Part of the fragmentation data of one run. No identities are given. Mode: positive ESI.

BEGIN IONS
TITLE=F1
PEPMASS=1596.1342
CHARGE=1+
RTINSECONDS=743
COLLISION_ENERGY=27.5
184.0735 999
639.5401 593
146.9818 407
640.5401 330
763.5293 279
822.6017 168
655.2584 140
370.9671 119
537.1119 118
306.2725 113
316.3968 99
180.5284 95
250.6750 92
146.9921 87
189.5946 80
171.5797 76
148.5921 71
132.2603 68
END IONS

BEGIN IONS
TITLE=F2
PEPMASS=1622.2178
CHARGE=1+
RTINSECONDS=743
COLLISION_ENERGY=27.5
639.5357 999
146.9817 920
640.5362 594
763.5319 500
822.6088 396
764.5323 349
823.5948 285
836.3039 254
184.0727 205
223.9796 178
217.0260 169
148.6146 133
129.2668 127
119.9848 125
END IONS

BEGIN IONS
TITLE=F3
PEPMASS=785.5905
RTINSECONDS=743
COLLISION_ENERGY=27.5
184.0740 999
146.9820 115
185.0778 94
91.9496 77
86.0968 74
602.5195 37
580.5375 25
219.7758 25
667.9874 24
79.8882 24
168.7902 24
139.9314 23
67.0132 20
END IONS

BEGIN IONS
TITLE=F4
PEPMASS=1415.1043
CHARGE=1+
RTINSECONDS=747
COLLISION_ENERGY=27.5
639.5339 999
146.9823 629
763.5224 424
822.5917 237
617.5520 170
430.1541 85
684.3477 72
186.7820 67
END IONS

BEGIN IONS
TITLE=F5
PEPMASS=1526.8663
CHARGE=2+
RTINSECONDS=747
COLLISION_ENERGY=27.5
1197.7980 999
1526.8745 252
352.0637 151
1508.8599 142
854.6496 58
2157.7266 54
1289.7059 49
1137.6757 48
1016.7032 47
432.3123 37
243.8967 35
END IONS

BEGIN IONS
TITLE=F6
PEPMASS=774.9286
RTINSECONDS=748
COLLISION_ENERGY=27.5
184.0741 999
164.0090 155
120.9665 127
185.0775 99
633.5205 95
352.0620 88
731.4969 60
91.9535 57
463.2228 45
186.0790 36
86.0968 35
145.9983 30
97.0651 29
307.3011 26
95.0857 25
125.0003 24
81.0704 22
132.9881 21
END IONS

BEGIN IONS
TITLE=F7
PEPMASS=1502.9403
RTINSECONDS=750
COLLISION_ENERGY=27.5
204.0877 999
186.0763 628
264.2686 598
265.2723 364
126.0555 298
205.0906 252
138.0558 232
144.0659 201
290.0865 161
187.0807 125
957.7379 115
1248.6643 114
957.5269 104
150.3954 101
103.4038 94
END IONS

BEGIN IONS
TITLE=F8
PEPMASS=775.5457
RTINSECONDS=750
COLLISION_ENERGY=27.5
184.0739 999
91.9516 329
352.0630 267
164.0089 217
634.5254 185
120.9667 179
185.0779 137
732.5059 112
132.9877 104
146.9818 78
403.3926 59
145.9985 57
464.2299 51
67.0548 47
384.8518 47
END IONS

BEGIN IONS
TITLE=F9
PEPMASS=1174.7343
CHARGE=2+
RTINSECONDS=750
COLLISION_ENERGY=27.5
1197.7955 999
639.5359 554
1198.8020 427
1526.8691 323
822.5926 316
763.5312 302
1527.8759 259
352.0625 240
617.5513 234
1508.8734 198
640.5403 185
1008.1622 135
1460.5154 122
196.4905 72
END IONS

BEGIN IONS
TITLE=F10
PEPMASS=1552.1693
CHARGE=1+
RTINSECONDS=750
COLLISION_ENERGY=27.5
184.0738 999
779.0046 104
445.3823 91
843.3248 91
449.9377 83
185.0778 75
283.5737 73
242.9132 66
141.2332 48
120.1574 47
120.3997 46
END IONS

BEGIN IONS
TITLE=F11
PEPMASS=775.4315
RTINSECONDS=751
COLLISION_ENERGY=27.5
184.0739 999
352.0633 320
91.9531 317
164.0087 213
185.0776 189
120.9665 127
732.5034 123
91.9468 97
634.5214 84
146.9828 58
538.9975 52
464.2278 50
359.0240 43
103.9938 41
END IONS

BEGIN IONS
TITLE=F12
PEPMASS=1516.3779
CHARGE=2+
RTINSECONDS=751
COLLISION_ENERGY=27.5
1197.7997 999
1198.7998 506
605.9659 107
578.5569 85
459.6629 75
352.0594 73
305.1873 71
245.4831 65
END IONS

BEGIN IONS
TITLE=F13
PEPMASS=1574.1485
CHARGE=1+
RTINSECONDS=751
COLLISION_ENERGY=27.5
639.5413 999
146.9816 832
763.5227 643
946.2182 555
640.5381 550
907.2068 518
612.5762 507
353.5175 429
317.5167 429
402.3668 423
171.7511 395
228.9843 388
208.1564 354
227.1273 328
END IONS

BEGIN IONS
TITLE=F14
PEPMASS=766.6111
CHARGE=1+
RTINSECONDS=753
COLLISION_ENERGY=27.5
184.0740 999
86.0967 27
125.0003 13
91.9511 12
104.1072 11
END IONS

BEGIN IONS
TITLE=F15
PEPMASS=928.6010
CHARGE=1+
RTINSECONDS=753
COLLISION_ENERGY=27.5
677.5508 999
146.9821 720
801.5365 465
91.9504 373
86.0967 352
860.6017 210
655.5642 203
825.1960 116
END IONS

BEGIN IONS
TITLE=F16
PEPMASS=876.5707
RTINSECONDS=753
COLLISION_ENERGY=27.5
146.9827 999
625.5152 484
91.9538 480
86.0967 456
184.0733 250
603.5327 219
162.9572 215
808.5924 205
749.5733 202
412.0135 167
137.1817 155
END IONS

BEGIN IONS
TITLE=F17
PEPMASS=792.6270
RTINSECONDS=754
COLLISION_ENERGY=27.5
184.0740 999
146.9824 210
86.0968 129
91.9484 63
185.0776 58
91.9543 55
733.5148 36
307.3009 36
264.2702 35
186.0785 34
424.9402 34
133.9794 30
108.0116 29
55.9557 23
END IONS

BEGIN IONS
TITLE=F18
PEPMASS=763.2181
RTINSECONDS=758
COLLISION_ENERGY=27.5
184.0741 999
185.0776 56
86.0967 34
125.0002 12
END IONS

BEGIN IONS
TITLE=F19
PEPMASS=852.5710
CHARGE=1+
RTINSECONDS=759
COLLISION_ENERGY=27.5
146.9822 999
601.5175 562
725.5136 277
784.5837 270
184.0738 259
579.5346 257
86.0968 234
249.8676 46
641.4083 44
193.1100 38
END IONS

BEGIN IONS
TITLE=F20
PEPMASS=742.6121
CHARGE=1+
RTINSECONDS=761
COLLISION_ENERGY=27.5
184.0741 999
91.9522 111
86.0967 53
146.9823 46
105.9968 32
385.1325 25
370.8380 23
END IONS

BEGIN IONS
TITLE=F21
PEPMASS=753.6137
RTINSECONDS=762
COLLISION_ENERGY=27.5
184.0740 999
91.9495 126
86.0964 70
91.9547 68
681.4354 54
431.4619 49
67.0547 48
282.3064 47
END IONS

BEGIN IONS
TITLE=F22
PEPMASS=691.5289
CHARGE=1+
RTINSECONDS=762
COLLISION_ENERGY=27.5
91.9503 999
691.5295 933
153.1926 349
140.9114 296
END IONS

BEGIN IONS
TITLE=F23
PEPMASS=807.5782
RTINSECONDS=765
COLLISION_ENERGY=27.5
624.5714 999
748.5641 306
86.0967 302
184.0739 291
146.9822 246
91.9506 64
185.0771 36
584.5789 29
225.1527 15
101.0387 14
170.9289 13
71.0861 12
END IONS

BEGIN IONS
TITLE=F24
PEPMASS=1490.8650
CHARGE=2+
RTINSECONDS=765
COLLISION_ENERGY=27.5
1172.7880 999
1171.7777 855
2166.9597 230
1059.0079 208
566.4341 201
973.7795 199
259.4681 150
256.0848 150
215.4178 130
215.2978 122
227.3645 120
206.6220 119
211.9513 118
208.6335 118
END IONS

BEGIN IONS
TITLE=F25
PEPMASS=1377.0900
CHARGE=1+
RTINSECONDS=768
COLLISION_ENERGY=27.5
146.9822 999
601.5186 668
725.5104 456
579.5377 381
784.5752 251
1274.3447 83
1127.5073 68
346.9028 66
792.2459 65
309.2545 56
END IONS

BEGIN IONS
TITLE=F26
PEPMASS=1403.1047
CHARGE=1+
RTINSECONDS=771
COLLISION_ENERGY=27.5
146.9823 999
627.5339 555
751.5286 315
601.5197 271
725.5089 212
605.5532 192
784.5860 191
810.6042 190
579.5372 170
467.2556 44
1115.8046 31
441.2366 28
240.0379 24
135.0435 23
1016.7685 23
251.9491 22
367.6829 22
440.8097 22
END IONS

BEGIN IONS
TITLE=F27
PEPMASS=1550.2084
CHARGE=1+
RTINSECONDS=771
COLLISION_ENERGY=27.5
184.0740 999
788.6200 33
762.6092 32
627.5377 29
146.9821 23
124.9997 18
810.6080 16
1230.3674 14
830.2651 13
1321.5618 13
679.0150 12
198.0893 11
299.5291 10
263.5655 10
END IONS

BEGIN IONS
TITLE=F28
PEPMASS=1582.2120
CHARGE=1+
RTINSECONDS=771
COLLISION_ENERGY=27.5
184.0740 999
810.6016 541
627.5326 535
146.9821 529
751.5254 436
735.5391 420
752.5305 202
605.5502 195
650.5882 156
628.5323 149
811.6143 144
350.7052 112
302.1457 104
END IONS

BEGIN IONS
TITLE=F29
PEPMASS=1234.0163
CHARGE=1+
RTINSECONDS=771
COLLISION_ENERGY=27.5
146.9821 999
641.5156 840
627.5312 587
615.4962 534
86.0965 274
605.5471 267
91.9532 240
632.7464 237
751.5204 232
1035.9265 229
643.4968 205
1009.7968 195
247.7609 192
157.0225 177
END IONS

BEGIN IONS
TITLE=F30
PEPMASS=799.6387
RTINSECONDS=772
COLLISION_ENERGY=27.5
184.0739 999
185.0773 159
91.9540 47
86.0966 39
91.9480 19
186.0785 19
651.9073 18
582.9590 17
251.2097 17
391.6681 16
164.9286 16
302.6965 14
167.9805 14
END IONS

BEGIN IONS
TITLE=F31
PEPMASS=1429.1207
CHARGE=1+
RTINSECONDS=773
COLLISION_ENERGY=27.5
627.5343 999
146.9823 976
751.5270 495
810.6017 422
605.5527 415
467.2535 55
751.3879 18
265.2532 18
267.2693 17
627.6440 17
526.3266 15
109.1016 14
164.9926 13
628.5248 13
188.0092 12
475.0836 12
469.2675 11
506.3694 11
END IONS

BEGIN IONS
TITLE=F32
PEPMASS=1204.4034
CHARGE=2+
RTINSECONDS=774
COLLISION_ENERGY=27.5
627.5344 999
810.6005 974
751.5275 697
605.5515 341
811.6022 340
628.5368 311
752.5291 224
606.5564 113
467.2559 47
198.0899 32
627.4291 32
605.6414 25
184.0730 22
1662.9727 22
650.5895 20
1045.2059 19
627.4524 19
1129.1733 18
END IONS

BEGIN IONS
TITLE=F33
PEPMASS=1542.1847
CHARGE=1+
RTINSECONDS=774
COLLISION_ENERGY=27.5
184.0740 999
185.0776 63
125.0003 35
122.7128 18
357.6778 17
482.1653 17
373.8390 15
154.4629 15
341.9913 15
148.7468 15
194.3897 13
145.3090 13
END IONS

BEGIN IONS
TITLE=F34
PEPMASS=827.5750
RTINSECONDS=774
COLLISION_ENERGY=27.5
184.0740 999
185.0777 110
162.9562 72
86.0966 68
91.9545 15
91.9479 14
125.0004 12
END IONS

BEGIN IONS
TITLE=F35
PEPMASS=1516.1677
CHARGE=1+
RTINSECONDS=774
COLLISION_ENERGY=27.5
184.0739 999
185.0779 74
203.1817 38
146.9826 32
121.2263 31
504.5131 30
204.0950 28
END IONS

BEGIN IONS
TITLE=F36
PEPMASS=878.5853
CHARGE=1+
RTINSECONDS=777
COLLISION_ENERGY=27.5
146.9822 999
627.5345 672
751.5273 350
86.0967 307
810.6004 293
605.5532 244
467.2536 39
91.9535 31
267.2682 22
627.4291 21
469.2696 17
95.0861 17
90.0662 16
188.0083 15
265.2517 14
71.0859 13
83.0861 12
109.1019 12
END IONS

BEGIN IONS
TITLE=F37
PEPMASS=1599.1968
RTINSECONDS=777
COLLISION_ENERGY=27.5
184.0739 999
627.5344 499
146.9822 471
628.5372 306
751.5268 298
810.6012 286
811.6039 220
752.5305 206
605.5518 193
606.5551 112
198.0895 71
467.2549 29
788.6222 27
125.0000 27
751.3899 14
650.5875 14
627.4274 14
188.0088 13
END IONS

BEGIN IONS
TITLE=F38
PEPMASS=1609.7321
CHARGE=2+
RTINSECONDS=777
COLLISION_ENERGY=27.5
810.6025 999
627.5342 609
774.5795 560
751.5292 544
650.5871 499
833.6530 338
811.5971 225
605.5497 182
775.5831 150
834.6592 142
651.5920 125
628.5369 98
752.5295 72
2251.1299 59
2147.7622 55
822.5939 53
1795.5160 51
374.5624 48
END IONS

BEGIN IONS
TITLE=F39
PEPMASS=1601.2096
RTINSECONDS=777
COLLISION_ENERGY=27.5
184.0739 999
146.9822 121
628.5378 87
185.0775 83
627.5339 64
811.6002 57
753.5350 50
629.5399 48
812.6083 45
752.5280 41
810.5996 35
606.5566 34
751.5333 30
124.9998 28
605.5571 26
198.0899 19
607.5618 17
789.6257 13
END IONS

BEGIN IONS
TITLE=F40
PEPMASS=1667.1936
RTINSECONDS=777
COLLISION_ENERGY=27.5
627.5340 999
146.9822 763
810.5969 723
751.5246 701
628.5393 535
811.6052 440
752.5304 439
650.5889 295
605.5546 294
606.5565 209
198.0893 152
774.5816 121
662.6219 113
1492.4525 112
651.5967 107
505.4851 91
843.9985 82
550.6552 81
END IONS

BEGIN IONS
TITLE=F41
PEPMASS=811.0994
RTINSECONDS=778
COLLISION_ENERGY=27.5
184.0739 999
146.9822 779
627.5348 248
86.0967 233
605.5510 114
751.5246 59
628.5372 37
467.2553 31
95.0858 29
91.9504 26
606.5486 23
109.1018 22
83.0857 20
97.1013 19
71.0857 19
57.0704 17
81.0699 15
69.0701 15
END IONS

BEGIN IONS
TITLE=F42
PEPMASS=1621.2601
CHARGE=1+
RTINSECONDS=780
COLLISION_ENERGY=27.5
650.5871 999
774.5801 662
627.5347 280
833.6534 237
146.9822 227
810.6000 189
751.5281 180
605.5502 99
651.5967 34
198.0901 32
184.0735 20
650.4273 19
467.2563 17
1600.7539 16
754.0809 16
610.5983 16
893.5239 15
530.9421 13
END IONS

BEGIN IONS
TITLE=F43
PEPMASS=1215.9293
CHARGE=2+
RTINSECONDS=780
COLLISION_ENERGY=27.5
650.5863 999
810.6013 840
774.5800 798
627.5344 770
751.5267 597
833.6550 390
651.5908 329
811.6031 273
775.5858 260
605.5547 228
628.5372 197
752.5316 182
834.6552 150
606.5580 58
198.0894 48
774.7249 38
2315.2078 37
1769.8463 37
END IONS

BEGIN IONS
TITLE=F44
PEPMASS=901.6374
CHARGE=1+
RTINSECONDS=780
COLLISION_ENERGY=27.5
650.5873 999
774.5798 468
86.0968 198
146.9823 138
833.6538 121
91.9532 56
774.4522 27
86.0640 24
822.4070 20
610.5898 20
616.2804 18
672.0933 17
265.8267 17
67.0410 15
256.8486 15
235.7864 14
91.8580 14
END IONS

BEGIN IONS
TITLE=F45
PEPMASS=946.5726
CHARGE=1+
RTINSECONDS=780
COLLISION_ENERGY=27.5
146.9822 999
627.5343 761
751.5294 621
810.6032 437
86.0968 371
91.9515 316
605.5483 293
723.8120 80
642.2963 77
594.7490 74
906.0236 73
END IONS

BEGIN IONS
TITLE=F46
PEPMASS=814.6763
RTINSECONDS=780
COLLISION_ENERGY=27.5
184.0740 999
185.0775 75
186.0782 58
86.0967 35
91.9492 15
125.0001 14
END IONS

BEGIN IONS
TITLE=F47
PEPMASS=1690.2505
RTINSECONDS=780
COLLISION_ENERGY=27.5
650.5862 999
774.5809 836
775.5817 439
651.5889 438
810.5919 408
627.5386 379
146.9818 343
751.5253 292
833.6549 279
811.6031 258
834.6521 168
628.5489 161
605.5525 144
752.5385 117
976.9494 106
1245.0366 104
198.0896 103
185.9665 75
END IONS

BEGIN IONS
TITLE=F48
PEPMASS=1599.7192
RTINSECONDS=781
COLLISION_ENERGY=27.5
184.0739 999
146.9822 341
627.5342 325
628.5375 260
751.5281 196
752.5301 189
811.6039 178
810.6006 161
605.5515 119
606.5560 97
198.0896 56
124.9997 31
788.6165 25
467.2586 16
629.5463 16
650.5867 14
812.5999 12
753.5339 11
END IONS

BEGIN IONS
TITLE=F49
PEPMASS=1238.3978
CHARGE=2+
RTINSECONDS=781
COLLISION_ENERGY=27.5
810.6010 999
627.5334 787
751.5289 588
811.6047 329
650.5867 205
774.5809 200
605.5543 190
628.5400 150
752.5336 146
833.6584 131
1246.8979 65
1604.6544 65
1763.6697 62
518.9998 53
328.7056 48
380.5075 46
326.4861 45
555.8662 45
END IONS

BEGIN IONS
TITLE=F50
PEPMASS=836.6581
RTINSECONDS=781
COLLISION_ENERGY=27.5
146.9823 999
184.0740 854
653.5843 386
86.0968 351
777.5777 176
631.5707 160
91.9545 153
652.5919 130
91.9480 111
651.5916 110
185.0782 69
87.1002 52
789.6697 40
514.7531 38
625.0902 33
188.0094 33
165.2015 32
80.9296 31
END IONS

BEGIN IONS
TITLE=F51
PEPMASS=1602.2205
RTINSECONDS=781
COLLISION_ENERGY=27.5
184.0739 999
146.9823 105
185.0776 101
628.5409 60
629.5412 45
753.5352 43
650.5884 37
627.5325 35
124.9998 33
606.5636 32
810.6094 32
198.0892 31
754.5417 30
811.6049 30
813.5971 29
812.6202 26
774.5673 24
752.5320 23
END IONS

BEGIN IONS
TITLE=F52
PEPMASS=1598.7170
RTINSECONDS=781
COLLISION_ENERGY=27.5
627.5344 999
146.9822 589
751.5267 581
810.6008 541
605.5521 320
184.0738 144
628.5403 82
198.0899 63
467.2551 46
811.6077 42
752.5328 40
606.5605 24
751.3865 21
650.5897 21
526.3237 17
265.2522 17
627.4523 17
751.6667 15
END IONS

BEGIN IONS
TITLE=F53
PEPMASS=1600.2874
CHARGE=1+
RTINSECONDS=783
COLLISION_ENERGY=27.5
184.0739 999
146.9821 306
628.5373 232
627.5330 214
811.6019 158
752.5323 125
751.5261 117
810.6003 104
629.5378 77
605.5509 76
606.5534 73
753.5331 66
812.6118 55
185.0773 39
198.0889 39
607.5615 28
124.9999 24
1261.3398 23
END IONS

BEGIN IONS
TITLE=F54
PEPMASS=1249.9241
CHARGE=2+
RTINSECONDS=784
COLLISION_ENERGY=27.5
810.6009 999
774.5793 692
650.5844 678
627.5366 677
811.6036 593
651.5840 533
751.5197 496
775.5796 417
752.5364 358
833.6586 330
628.5402 243
834.6664 237
812.6091 194
1512.7245 144
605.5510 136
606.5651 128
2281.5366 125
356.7851 106
END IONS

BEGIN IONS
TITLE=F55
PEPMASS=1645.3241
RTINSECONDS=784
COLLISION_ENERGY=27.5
650.5880 999
774.5791 471
651.5919 371
775.5804 360
146.9818 227
834.6544 176
833.6549 171
627.5338 165
811.6076 148
810.6048 129
1303.2045 102
628.5423 94
752.5323 91
751.5229 85
1294.1517 81
349.0610 73
681.6061 70
424.1852 64
END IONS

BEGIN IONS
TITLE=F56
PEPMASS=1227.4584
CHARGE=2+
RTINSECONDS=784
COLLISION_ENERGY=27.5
650.5886 999
774.5805 839
833.6550 436
651.5899 320
810.6017 277
775.5829 242
751.5320 187
627.5357 186
834.6544 114
811.6019 84
2308.1553 77
1934.8430 71
1001.8622 56
1112.3958 53
440.1259 50
230.6863 44
175.5248 39
170.5625 32
END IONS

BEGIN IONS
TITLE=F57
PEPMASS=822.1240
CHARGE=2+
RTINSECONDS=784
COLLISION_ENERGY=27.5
184.0739 999
639.5316 513
763.5345 318
146.9817 198
617.5549 137
1423.0745 137
557.2809 123
1018.8377 121
244.3469 110
600.0160 103
214.4617 96
211.1512 95
213.9789 94
279.4872 91
185.0777 84
119.6478 64
113.5984 58
END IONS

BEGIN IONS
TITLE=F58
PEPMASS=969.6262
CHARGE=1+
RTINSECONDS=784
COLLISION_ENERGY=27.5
650.5864 999
774.5775 510
91.9512 359
833.6456 207
146.9820 205
86.0967 203
604.7531 88
957.0777 77
END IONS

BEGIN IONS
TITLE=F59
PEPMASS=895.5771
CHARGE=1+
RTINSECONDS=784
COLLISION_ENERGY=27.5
146.9823 999
627.5343 842
91.9527 568
86.0968 470
751.5314 455
810.5971 321
605.5486 253
554.3307 120
278.2098 114
685.9489 110
220.2436 98
359.7010 90
END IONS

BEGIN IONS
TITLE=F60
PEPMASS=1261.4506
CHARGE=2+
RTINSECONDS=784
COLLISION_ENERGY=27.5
650.5888 999
774.5767 806
833.6591 449
810.6060 361
627.5383 280
775.5896 253
651.5920 195
834.6680 119
1529.8682 107
628.5391 106
732.6469 96
779.0039 96
747.4521 92
213.4253 70
236.7335 70
207.9987 68
183.2897 67
END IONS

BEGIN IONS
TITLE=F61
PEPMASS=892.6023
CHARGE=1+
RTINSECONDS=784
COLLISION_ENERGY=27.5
146.9824 999
627.5349 535
751.5278 360
86.0967 262
91.9542 182
651.5898 182
810.5954 178
605.5469 167
184.0743 167
91.9483 130
395.7097 90
240.2206 90
76.0220 81
307.7427 76
END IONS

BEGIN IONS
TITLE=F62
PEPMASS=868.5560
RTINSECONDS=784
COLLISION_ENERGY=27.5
146.9823 999
627.5381 599
86.0966 401
751.5226 388
810.5941 331
605.5508 242
184.0738 177
91.9486 175
91.9546 139
81.9738 78
81.9820 77
91.1024 72
END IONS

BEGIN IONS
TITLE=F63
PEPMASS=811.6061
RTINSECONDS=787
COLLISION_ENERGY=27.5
184.0740 999
146.9822 82
86.0967 59
628.5370 26
606.5576 15
125.0001 11
END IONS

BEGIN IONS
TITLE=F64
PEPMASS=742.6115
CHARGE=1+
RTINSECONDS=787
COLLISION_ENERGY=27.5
184.0740 999
86.0967 33
91.9523 18
END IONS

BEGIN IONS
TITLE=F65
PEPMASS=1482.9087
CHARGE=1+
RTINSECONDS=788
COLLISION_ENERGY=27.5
204.0870 999
262.2542 853
186.0770 475
126.0554 325
144.0663 312
1456.3105 244
727.0356 202
250.2529 200
647.9654 177
124.0263 161
END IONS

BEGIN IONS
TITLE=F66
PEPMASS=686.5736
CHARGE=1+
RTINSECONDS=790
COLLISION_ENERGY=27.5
91.9485 999
91.9544 808
339.2887 734
197.1324 436
END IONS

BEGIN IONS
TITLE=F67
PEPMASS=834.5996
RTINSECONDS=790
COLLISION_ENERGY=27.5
651.5915 999
184.0739 303
86.0967 293
146.9822 281
775.5836 232
650.5861 127
91.9526 33
611.5897 31
87.1000 27
774.5761 24
651.6874 14
147.9849 10
END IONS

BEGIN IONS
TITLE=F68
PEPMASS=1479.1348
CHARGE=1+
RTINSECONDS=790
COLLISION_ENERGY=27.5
146.9821 999
627.5337 680
810.5952 418
751.5203 376
1171.7574 296
1355.4213 232
1006.0021 232
805.5029 224
146.9718 193
END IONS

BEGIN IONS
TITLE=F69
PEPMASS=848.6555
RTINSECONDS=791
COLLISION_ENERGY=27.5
184.0739 999
146.9823 217
665.5485 147
91.9524 145
86.0967 124
643.5667 50
764.2130 30
151.9570 27
193.2301 26
539.1933 25
136.9895 25
69.9319 24
END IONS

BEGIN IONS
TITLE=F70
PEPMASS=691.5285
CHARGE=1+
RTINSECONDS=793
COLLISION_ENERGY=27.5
691.5298 999
91.9516 164
339.2892 116
353.2456 82
607.4833 55
218.1898 54
440.9196 54
612.8486 49
131.0313 43
83.9260 42
97.1025 38
END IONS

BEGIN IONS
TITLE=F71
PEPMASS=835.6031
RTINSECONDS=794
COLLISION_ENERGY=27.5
184.0740 999
652.5996 713
146.9822 394
86.0968 353
651.5950 269
776.5864 236
91.9507 198
650.5854 97
185.0779 78
786.0363 63
682.4705 52
91.9558 49
651.6924 49
240.7572 49
221.7582 47
132.0977 43
83.0756 43
END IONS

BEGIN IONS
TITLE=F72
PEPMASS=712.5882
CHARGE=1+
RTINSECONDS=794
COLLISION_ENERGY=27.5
91.9537 999
519.7324 719
677.6963 711
510.1728 677
669.9115 677
297.7895 631
110.0088 630
435.5126 601
244.9034 583
369.7757 573
98.8755 564
69.0610 480
END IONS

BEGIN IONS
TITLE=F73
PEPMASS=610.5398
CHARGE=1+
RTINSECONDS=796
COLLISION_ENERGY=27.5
610.5418 999
91.9520 35
299.2592 14
433.4719 10
255.9258 9
321.2405 9
217.1013 8
507.0592 8
61.0462 7
75.9199 7
58.0556 7
60.0469 7
END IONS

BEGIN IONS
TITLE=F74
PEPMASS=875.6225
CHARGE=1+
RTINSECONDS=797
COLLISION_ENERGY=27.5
624.5709 999
748.5642 614
86.0967 255
146.9823 164
184.0744 136
91.9494 96
807.6326 95
602.5873 42
607.7145 36
238.1013 32
77.9750 31
63.0503 28
END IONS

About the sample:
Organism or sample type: Mus musculus
Instrument: Thermo Q Exactive Orbitrap
Study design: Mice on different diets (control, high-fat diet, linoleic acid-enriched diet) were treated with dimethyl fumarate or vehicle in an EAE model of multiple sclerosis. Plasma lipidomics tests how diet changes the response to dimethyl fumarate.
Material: blood plasma
Treatment: dimethyl fumarate
Medium: control diet
This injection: diet: ctrl; chromatography: Reversed phase; Thermo Acclaim C30 (150 x 2.1mm,3um)
Project: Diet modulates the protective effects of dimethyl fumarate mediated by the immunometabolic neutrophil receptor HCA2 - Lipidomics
